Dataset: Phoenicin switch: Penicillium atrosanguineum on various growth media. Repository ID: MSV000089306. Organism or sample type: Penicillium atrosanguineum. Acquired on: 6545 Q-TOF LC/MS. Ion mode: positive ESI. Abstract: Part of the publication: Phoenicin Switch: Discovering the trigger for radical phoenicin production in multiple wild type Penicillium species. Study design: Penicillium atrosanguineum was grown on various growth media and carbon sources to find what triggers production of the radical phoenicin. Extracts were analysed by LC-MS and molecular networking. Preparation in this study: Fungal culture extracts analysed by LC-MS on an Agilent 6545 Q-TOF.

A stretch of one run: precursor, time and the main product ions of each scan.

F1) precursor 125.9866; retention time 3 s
- 40.969 [39]
- 41.989 [4]
- 56.936 [3]
- 57.934 [6]
- 69.931 [13]
- 84.937 [9]
- 84.960 [100]

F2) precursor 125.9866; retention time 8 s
- 40.969 [100]
- 54.984 [5]
- 56.964 [59]
- 67.933 [14]

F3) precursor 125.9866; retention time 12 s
- 40.969 [76]
- 69.934 [9]
- 76.005 [23]
- 84.960 [100]
- 84.988 [5]

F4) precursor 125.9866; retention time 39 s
- 40.969 [66]
- 42.982 [20]
- 84.937 [12]
- 84.960 [100]

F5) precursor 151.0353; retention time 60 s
- 66.018 [58]
- 68.981 [38]
- 82.013 [3]
- 110.008 [100]

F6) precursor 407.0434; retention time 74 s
- 74.096 [20]
- 82.997 [13]
- 99.029 [14]
- 101.009 [24]
- 109.012 [91]
- 125.042 [6]
- 130.161 [23]
- 138.053 [3]
- 139.062 [17]
- 149.048 [15]
- 153.000 [14]
- 169.005 [35]
- 186.221 [41]
- 215.017 [100]

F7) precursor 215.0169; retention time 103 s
- 72.082 [23]
- 107.058 [17]
- 116.065 [12]
- 125.007 [16]
- 125.069 [23]
- 127.965 [9]
- 169.060 [74]
- 174.042 [8]
- 215.015 [100]

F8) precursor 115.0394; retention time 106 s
- 41.039 [15]
- 43.017 [75]
- 45.033 [100]
- 59.049 [28]

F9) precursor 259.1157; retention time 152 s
- 121.077 [5]
- 143.046 [43]
- 157.069 [14]
- 159.081 [15]
- 175.075 [80]
- 185.059 [16]
- 213.053 [43]
- 231.067 [100]

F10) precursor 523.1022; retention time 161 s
- 69.032 [28]
- 84.044 [42]
- 140.016 [20]
- 186.020 [21]
- 207.029 [16]
- 244.007 [19]
- 268.060 [16]
- 274.052 [48]
- 284.037 [32]
- 292.063 [18]
- 302.049 [67]
- 305.010 [44]
- 312.033 [44]
- 330.041 [100]

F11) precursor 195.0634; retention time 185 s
- 73.031 [6]
- 150.965 [17]
- 177.037 [18]
- 195.064 [100]

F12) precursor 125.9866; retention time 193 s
- 40.969 [5]
- 43.018 [7]
- 45.032 [9]
- 55.002 [10]
- 63.967 [16]
- 67.054 [4]
- 79.014 [8]
- 84.960 [100]
- 109.062 [15]

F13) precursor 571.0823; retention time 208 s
- 117.068 [13]
- 127.037 [13]
- 145.062 [16]
- 175.074 [14]
- 209.044 [12]
- 225.039 [86]
- 241.034 [26]
- 253.034 [40]
- 257.041 [23]
- 269.029 [100]
- 297.035 [64]
- 313.003 [19]
- 362.064 [14]
- 469.075 [19]

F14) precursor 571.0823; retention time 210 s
- 69.033 [22]
- 197.043 [63]
- 209.044 [28]
- 213.040 [33]
- 225.039 [100]
- 231.068 [33]
- 253.033 [41]
- 257.051 [21]
- 269.029 [60]
- 273.007 [25]
- 297.039 [48]
- 314.003 [19]
- 431.094 [19]
- 497.071 [18]

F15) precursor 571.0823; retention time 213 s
- 181.050 [31]
- 189.015 [31]
- 201.051 [36]
- 219.060 [24]
- 223.022 [23]
- 225.039 [62]
- 241.033 [21]
- 243.045 [26]
- 253.033 [30]
- 261.068 [23]
- 269.029 [72]
- 297.027 [100]
- 469.071 [21]
- 497.065 [37]

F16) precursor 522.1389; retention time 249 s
- 166.085 [100]
- 192.067 [14]
- 232.096 [7]
- 248.093 [13]
- 301.070 [6]
- 325.068 [5]
- 329.064 [5]
- 354.097 [7]
- 356.111 [33]
- 400.099 [6]
- 421.043 [6]
- 447.107 [37]
- 449.016 [5]
- 522.137 [17]

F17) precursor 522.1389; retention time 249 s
- 83.012 [13]
- 123.044 [28]
- 151.038 [6]
- 166.086 [100]
- 192.065 [14]
- 203.095 [6]
- 229.086 [9]
- 231.063 [8]
- 248.088 [9]
- 258.111 [7]
- 269.047 [8]
- 301.070 [24]
- 328.117 [17]
- 421.115 [9]

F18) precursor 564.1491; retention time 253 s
- 107.048 [15]
- 148.075 [23]
- 150.092 [19]
- 232.098 [67]
- 234.111 [100]
- 271.057 [9]
- 369.061 [7]
- 396.106 [32]
- 412.103 [5]
- 440.098 [10]
- 500.132 [6]
- 502.148 [27]
- 546.135 [16]
- 564.148 [12]

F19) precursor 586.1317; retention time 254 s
- 148.033 [24]
- 150.092 [63]
- 200.068 [30]
- 255.082 [15]
- 280.034 [30]
- 314.077 [36]
- 317.106 [16]
- 337.066 [22]
- 349.073 [19]
- 354.036 [25]
- 365.057 [100]
- 365.690 [26]
- 416.086 [18]
- 452.141 [16]

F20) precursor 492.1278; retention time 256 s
- 136.076 [100]
- 162.054 [16]
- 285.072 [6]
- 301.070 [6]
- 313.068 [8]
- 325.068 [4]
- 329.063 [23]
- 337.073 [4]
- 342.096 [37]
- 343.080 [5]
- 368.079 [20]
- 456.170 [16]
- 474.179 [7]
- 492.125 [70]

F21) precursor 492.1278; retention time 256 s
- 136.075 [100]
- 162.055 [8]
- 213.102 [14]
- 257.046 [6]
- 301.072 [8]
- 313.078 [4]
- 329.067 [22]
- 342.098 [30]
- 343.083 [11]
- 368.073 [10]
- 428.178 [5]
- 431.109 [7]
- 448.138 [5]
- 456.166 [6]

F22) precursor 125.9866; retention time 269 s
- 40.969 [100]
- 53.939 [3]
- 69.931 [11]
- 76.997 [18]
- 84.959 [98]

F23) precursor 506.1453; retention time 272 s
- 91.054 [12]
- 107.048 [31]
- 128.071 [5]
- 135.067 [9]
- 150.091 [100]
- 218.080 [5]
- 219.029 [7]
- 229.046 [4]
- 232.099 [7]
- 283.058 [12]
- 301.069 [8]
- 313.067 [5]
- 328.116 [7]
- 342.091 [5]

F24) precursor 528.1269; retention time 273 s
- 91.054 [11]
- 150.091 [100]
- 232.098 [12]
- 236.146 [6]
- 293.064 [7]
- 332.103 [4]
- 351.048 [12]
- 462.065 [11]
- 472.137 [6]
- 500.136 [7]

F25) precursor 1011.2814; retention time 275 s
- 107.049 [3]
- 148.075 [4]
- 150.092 [68]
- 232.094 [4]
- 234.109 [4]
- 301.070 [3]
- 329.067 [4]
- 356.111 [50]
- 431.112 [23]
- 449.119 [4]
- 462.155 [8]
- 488.130 [8]
- 506.144 [100]
- 507.144 [8]

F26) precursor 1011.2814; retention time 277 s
- 107.048 [7]
- 150.091 [94]
- 302.078 [13]
- 356.115 [41]
- 357.109 [11]
- 402.112 [7]
- 431.111 [17]
- 462.150 [18]
- 488.135 [13]
- 506.144 [100]
- 506.211 [6]
- 506.945 [7]
- 507.148 [7]
- 534.204 [8]

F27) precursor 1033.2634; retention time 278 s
- 76.020 [3]
- 528.125 [100]
- 1033.263 [92]

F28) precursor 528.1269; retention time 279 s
- 150.090 [7]
- 172.077 [1]
- 176.073 [1]
- 255.083 [1]
- 256.093 [1]
- 349.094 [1]
- 351.046 [14]
- 351.378 [1]
- 352.059 [1]
- 378.100 [1]
- 421.071 [2]
- 500.129 [11]
- 528.126 [100]

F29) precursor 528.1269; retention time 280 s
- 149.078 [3]
- 150.092 [4]
- 231.089 [2]
- 296.024 [2]
- 351.048 [17]
- 500.130 [18]
- 528.125 [100]

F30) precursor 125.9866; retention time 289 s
- 40.969 [100]
- 41.038 [50]
- 56.965 [18]
- 62.983 [44]

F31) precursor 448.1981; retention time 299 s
- 81.045 [29]
- 106.040 [49]
- 204.050 [39]
- 260.092 [51]
- 261.075 [90]
- 273.075 [28]
- 277.105 [63]
- 289.071 [100]
- 316.083 [65]
- 317.090 [57]
- 331.079 [25]
- 346.166 [25]
- 348.106 [92]
- 358.167 [41]

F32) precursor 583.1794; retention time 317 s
- 67.053 [11]
- 95.085 [5]
- 159.081 [5]
- 177.056 [12]
- 178.059 [5]
- 203.032 [16]
- 231.031 [7]
- 287.048 [6]
- 313.142 [100]
- 321.074 [10]
- 323.040 [5]
- 337.067 [7]
- 393.058 [6]
- 473.158 [6]

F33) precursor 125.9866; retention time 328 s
- 40.969 [15]
- 42.034 [5]
- 43.053 [4]
- 84.046 [5]
- 84.937 [18]
- 84.960 [100]

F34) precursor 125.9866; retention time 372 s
- 40.969 [94]
- 52.948 [19]
- 84.937 [17]
- 84.959 [100]
- 108.043 [5]
- 108.961 [9]

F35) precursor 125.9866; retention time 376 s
- 40.970 [33]
- 55.053 [12]
- 84.959 [100]
- 85.047 [15]

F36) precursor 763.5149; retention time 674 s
- 59.060 [14]
- 101.071 [100]
- 763.516 [26]

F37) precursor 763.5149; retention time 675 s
- 59.060 [33]
- 60.044 [11]
- 101.071 [100]
